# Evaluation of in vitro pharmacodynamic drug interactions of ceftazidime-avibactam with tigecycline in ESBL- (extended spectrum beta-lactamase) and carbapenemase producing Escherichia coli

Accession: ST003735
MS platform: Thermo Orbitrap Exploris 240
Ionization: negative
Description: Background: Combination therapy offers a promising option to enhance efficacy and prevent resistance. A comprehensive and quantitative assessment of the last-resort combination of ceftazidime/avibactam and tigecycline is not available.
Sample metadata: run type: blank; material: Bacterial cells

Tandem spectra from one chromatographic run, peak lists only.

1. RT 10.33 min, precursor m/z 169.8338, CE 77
43.975 53
80.111 51
132.868 253
134.866 999
169.834 91

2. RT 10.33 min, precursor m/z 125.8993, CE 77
42.061 14
74.827 15
118.198 15
125.900 999

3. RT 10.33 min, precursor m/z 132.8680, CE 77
132.842 6
132.847 11
132.868 999
132.895 9

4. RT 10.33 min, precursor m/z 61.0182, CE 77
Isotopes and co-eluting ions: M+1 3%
48.001 5
61.018 999

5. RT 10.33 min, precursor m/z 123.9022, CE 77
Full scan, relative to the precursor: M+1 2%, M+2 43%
123.902 999
124.041 18

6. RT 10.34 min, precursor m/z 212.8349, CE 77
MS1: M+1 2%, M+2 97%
78.030 44
78.959 37
114.936 999
123.902 315
128.083 33
212.836 137

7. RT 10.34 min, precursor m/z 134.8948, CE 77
99.926 146
134.894 999

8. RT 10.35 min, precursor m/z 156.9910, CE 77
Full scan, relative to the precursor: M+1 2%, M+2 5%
55.926 53
59.014 999
112.922 303

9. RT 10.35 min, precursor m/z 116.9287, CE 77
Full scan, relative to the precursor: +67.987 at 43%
99.926 375
116.929 999

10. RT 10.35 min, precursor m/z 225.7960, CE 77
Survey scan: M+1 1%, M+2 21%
123.902 238
125.900 999
127.898 249
225.796 267

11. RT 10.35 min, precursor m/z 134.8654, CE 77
99.926 14
134.866 999

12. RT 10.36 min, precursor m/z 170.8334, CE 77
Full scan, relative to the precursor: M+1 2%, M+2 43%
60.089 75
94.931 95
94.941 93
140.089 77
170.833 999

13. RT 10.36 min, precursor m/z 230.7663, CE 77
55.869 52
58.898 44
109.402 43
132.868 999
146.555 45
148.196 52
211.520 43

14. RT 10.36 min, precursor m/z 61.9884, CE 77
45.994 70
61.988 999

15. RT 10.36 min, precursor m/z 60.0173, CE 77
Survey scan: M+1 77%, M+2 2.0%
60.017 999

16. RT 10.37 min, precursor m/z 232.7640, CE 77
67.908 46
76.970 56
132.868 777
134.865 999
154.948 60
214.915 206
232.764 127

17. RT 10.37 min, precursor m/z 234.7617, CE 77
59.014 119
132.868 142
134.865 999
136.863 459
234.761 56

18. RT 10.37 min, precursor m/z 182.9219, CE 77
78.035 42
83.025 999
114.921 124
136.066 36
138.119 47
182.922 189

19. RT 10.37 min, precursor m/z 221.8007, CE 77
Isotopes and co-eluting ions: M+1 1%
123.902 999
221.801 174

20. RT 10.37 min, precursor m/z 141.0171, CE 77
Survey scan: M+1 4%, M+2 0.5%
59.014 999

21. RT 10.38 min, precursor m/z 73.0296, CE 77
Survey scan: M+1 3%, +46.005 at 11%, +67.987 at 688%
71.195 68
73.030 999

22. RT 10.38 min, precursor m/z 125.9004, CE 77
60.237 17
67.816 14
73.907 15
102.438 14
125.900 999

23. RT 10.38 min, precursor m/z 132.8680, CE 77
132.842 6
132.847 10
132.868 999
132.895 9

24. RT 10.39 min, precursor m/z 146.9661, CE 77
45.993 37
61.988 999

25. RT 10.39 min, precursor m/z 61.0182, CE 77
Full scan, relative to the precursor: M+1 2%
61.018 999

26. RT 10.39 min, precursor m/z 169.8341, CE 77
45.747 53
59.312 55
68.423 48
95.396 50
132.868 251
134.865 999
169.835 165

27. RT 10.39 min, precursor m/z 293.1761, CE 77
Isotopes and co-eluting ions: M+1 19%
51.979 110
128.084 118
220.148 670
221.155 999
236.106 544

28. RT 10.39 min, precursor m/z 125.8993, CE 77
42.717 15
81.237 15
89.786 16
103.072 14
125.900 999

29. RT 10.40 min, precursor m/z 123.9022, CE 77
56.910 9
94.030 20
123.902 999

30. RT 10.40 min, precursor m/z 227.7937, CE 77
88.915 41
125.900 999
127.898 996
227.794 250

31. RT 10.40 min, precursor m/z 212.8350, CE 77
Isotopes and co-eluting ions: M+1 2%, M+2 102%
67.067 37
114.936 999
123.902 336
212.836 124

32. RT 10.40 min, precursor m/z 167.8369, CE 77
43.421 54
47.731 57
49.218 51
49.605 60
49.664 65
55.281 58
57.913 58
92.816 56
132.868 999
167.837 84

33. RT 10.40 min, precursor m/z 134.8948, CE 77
99.926 126
134.894 999

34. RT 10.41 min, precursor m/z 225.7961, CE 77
123.902 218
125.900 999
127.898 249
225.796 268

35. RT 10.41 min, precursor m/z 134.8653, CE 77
99.926 20
134.866 999

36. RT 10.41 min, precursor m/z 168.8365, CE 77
69.010 133
72.916 105
86.036 102
168.836 999

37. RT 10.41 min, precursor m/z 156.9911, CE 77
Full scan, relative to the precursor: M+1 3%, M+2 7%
59.014 999
112.923 195

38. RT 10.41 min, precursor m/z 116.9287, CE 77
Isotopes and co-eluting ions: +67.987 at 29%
54.599 31
57.318 29
71.390 26
99.926 327
100.352 30
116.929 999

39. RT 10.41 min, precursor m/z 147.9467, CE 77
59.014 138
61.988 108
103.957 999
117.959 98

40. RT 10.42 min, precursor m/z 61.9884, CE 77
45.994 68
61.988 999

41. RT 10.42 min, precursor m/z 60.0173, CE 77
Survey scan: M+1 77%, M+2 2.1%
60.017 999

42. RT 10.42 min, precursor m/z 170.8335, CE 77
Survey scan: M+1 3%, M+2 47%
48.013 75
52.608 72
54.897 60
112.393 72
170.833 999

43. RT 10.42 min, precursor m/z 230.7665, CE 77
65.455 50
104.615 53
127.348 51
132.868 999
195.968 53

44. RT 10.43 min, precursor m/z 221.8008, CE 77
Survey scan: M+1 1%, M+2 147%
123.902 999
221.801 177

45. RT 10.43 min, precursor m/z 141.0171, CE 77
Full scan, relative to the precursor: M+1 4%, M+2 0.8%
59.014 999

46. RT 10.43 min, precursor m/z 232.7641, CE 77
54.009 56
56.051 48
59.014 65
94.961 52
106.968 43
126.058 50
132.868 691
134.866 999
214.915 195
230.230 56
232.763 106

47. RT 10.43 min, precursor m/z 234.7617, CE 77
59.014 229
132.869 169
134.865 999
136.863 444
182.086 54
234.762 71

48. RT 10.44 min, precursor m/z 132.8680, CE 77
132.842 9
132.868 999
132.889 11
132.895 5
132.902 7

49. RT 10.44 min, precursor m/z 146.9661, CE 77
45.994 41
61.988 999

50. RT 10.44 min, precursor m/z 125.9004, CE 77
48.611 20
50.288 15
72.824 17
76.473 16
84.658 18
125.900 999

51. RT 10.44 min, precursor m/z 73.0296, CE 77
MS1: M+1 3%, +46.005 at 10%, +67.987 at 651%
42.016 77
73.030 999

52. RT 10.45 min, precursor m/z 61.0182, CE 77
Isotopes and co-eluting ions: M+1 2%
46.920 6
61.018 999

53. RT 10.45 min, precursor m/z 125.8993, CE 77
40.687 13
60.788 15
68.886 16
79.168 15
122.926 14
125.900 999

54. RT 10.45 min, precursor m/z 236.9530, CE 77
59.014 144
99.926 249
114.937 531
116.929 999
134.866 277
136.863 451
138.860 99

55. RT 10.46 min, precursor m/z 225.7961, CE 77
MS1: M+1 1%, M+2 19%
123.902 248
125.900 999
127.898 241
225.796 260

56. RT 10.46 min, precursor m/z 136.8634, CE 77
59.014 12
76.970 9
78.894 7
92.978 8
97.853 11
99.926 21
136.863 999

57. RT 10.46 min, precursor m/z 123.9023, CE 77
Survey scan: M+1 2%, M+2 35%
66.061 11
78.958 12
79.897 11
82.042 15
94.030 14
97.887 13
114.043 12
123.902 999

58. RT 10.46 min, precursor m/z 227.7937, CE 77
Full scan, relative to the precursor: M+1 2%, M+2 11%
72.031 34
125.900 999
127.898 856
227.794 243

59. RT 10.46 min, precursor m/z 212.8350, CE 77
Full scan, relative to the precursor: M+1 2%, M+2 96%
69.887 42
89.022 33
114.936 999
123.902 366
209.841 36
212.835 156

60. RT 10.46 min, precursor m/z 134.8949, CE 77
99.926 135
134.894 999

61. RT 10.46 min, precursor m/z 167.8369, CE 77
45.948 44
65.934 48
132.868 999
167.839 66

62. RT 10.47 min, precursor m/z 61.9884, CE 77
45.994 71
61.988 999

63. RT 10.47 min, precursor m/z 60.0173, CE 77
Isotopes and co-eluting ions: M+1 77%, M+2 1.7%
59.014 6
60.017 999

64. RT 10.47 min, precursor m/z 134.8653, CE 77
99.926 27
134.866 999

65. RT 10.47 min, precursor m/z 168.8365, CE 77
121.818 105
168.837 999

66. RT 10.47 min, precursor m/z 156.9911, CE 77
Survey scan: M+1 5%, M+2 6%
59.014 999
73.099 52
112.923 238

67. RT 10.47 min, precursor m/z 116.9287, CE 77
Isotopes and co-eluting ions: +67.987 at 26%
61.114 22
76.736 21
99.926 354
102.036 22
116.929 999

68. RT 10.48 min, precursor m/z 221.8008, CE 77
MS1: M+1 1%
123.902 999
221.801 170

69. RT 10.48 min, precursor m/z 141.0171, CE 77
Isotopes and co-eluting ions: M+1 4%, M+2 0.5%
59.014 999

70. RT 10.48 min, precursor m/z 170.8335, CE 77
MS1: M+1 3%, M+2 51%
43.381 58
43.642 60
45.870 65
58.876 59
59.788 60
69.190 65
78.478 61
99.800 63
170.833 999

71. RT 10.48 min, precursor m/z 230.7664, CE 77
81.257 70
107.676 56
113.558 61
132.868 999
142.853 60
226.304 67

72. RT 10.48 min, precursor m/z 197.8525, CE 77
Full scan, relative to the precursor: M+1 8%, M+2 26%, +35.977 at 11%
45.577 90
47.846 82
61.989 999
67.785 101
75.539 89
85.732 99
94.665 89
151.863 105
160.551 91
176.280 97

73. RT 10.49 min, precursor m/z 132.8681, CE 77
132.868 999
132.897 6
132.901 8

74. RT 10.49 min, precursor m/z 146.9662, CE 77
45.994 49
61.988 999
